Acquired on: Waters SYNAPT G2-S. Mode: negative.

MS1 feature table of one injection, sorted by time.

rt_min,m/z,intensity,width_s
0.37,237.905,2.3e2,20
0.43,167.918,3.1e2,24
0.90,247.838,9.8e2,12
0.90,181.036,8.7e2,20
0.98,228.940,1.5e3,16
0.98,660.900,1.4e3,16
0.98,191.399,7.8e2,15
0.98,326.942,6.5e2,15
0.98,270.828,4.8e2,25
0.98,276.057,3.7e2,32
1.04,151.026,1.5e3,20
1.04,474.881,1.2e3,16
1.04,568.941,1.2e3,16
1.04,199.941,8.1e2,20
1.04,152.895,5.7e2,28
1.04,245.945,2.5e2,16
1.10,173.093,1.5e3,20
1.10,442.006,1.4e3,16
1.10,280.989,1.3e3,20
1.10,248.968,1.3e3,20
1.10,213.001,1.2e3,20
1.10,353.996,9.9e2,15
1.10,210.044,7.9e2,20
1.10,289.936,4.8e2,15
1.10,166.048,4.0e2,28
1.10,155.951,3.5e2,23
1.18,148.040,1.6e3,20
1.18,133.051,1.6e3,16
1.18,233.013,1.5e3,16
1.18,110.025,1.4e3,13
1.18,160.062,1.2e3,20
1.18,209.056,8.7e2,23
1.18,342.941,8.7e2,12
1.18,270.109,8.6e2,15
1.18,347.946,7.6e2,20
1.18,173.081,7.6e2,13
1.18,503.067,5.3e2,28
1.18,296.951,3.0e2,16
1.24,284.088,8.1e2,28
1.24,218.049,6.4e2,16
1.24,157.014,6.4e2,12
1.24,270.959,4.6e2,40
1.24,394.134,4.3e2,36
1.32,401.954,1.4e3,13
1.32,154.062,1.0e3,13
1.32,127.052,8.0e2,16
1.32,206.988,8.0e2,23
1.32,334.104,2.5e2,20
1.37,151.002,7.7e2,20
1.37,258.990,6.9e2,25
1.37,186.930,6.0e2,40
1.37,252.949,5.9e2,21
1.37,323.038,5.0e2,36
1.37,281.027,5.0e2,28
1.37,259.990,4.0e2,28
1.37,169.013,3.1e2,40
1.37,168.078,3.1e2,20
1.45,267.074,1.1e3,20
1.45,280.029,9.4e2,15
1.45,146.025,8.8e2,15
1.45,485.088,4.0e2,15
1.45,351.033,3.4e2,25
1.51,133.051,1.4e3,16
1.51,108.046,1.3e3,23
1.51,245.094,1.1e3,36
1.51,229.070,1.0e3,36
1.51,250.040,9.8e2,16
1.51,171.029,8.5e2,40
1.51,232.998,7.3e2,28
1.51,130.967,5.7e2,32
1.51,346.054,5.1e2,25
1.51,423.096,4.3e2,16
1.51,116.928,2.6e2,25
1.57,135.031,9.3e2,28
1.57,289.090,6.3e2,16
1.57,200.010,3.6e2,20
1.65,174.956,1.4e3,36
1.65,305.054,1.2e3,13
1.65,143.035,1.1e3,32
1.65,262.075,9.1e2,15
1.65,269.077,8.3e2,20
1.65,387.051,6.3e2,15
1.65,210.040,5.9e2,20
1.65,397.075,5.1e2,36
1.65,101.941,2.9e2,28
1.70,213.088,1.6e3,16
1.70,183.041,8.8e2,16
1.70,171.066,8.4e2,37
1.70,203.997,7.1e2,13
1.78,246.044,6.8e2,40
1.78,339.032,4.8e2,32
1.84,187.061,1.3e3,25
1.84,216.032,1.3e3,13
1.84,213.043,1.2e3,17
1.84,134.046,4.8e2,21
1.92,393.139,1.6e3,24
1.92,356.095,1.3e3,29
1.92,290.033,1.3e3,20
1.92,435.140,1.3e3,12
1.92,445.099,8.2e2,20
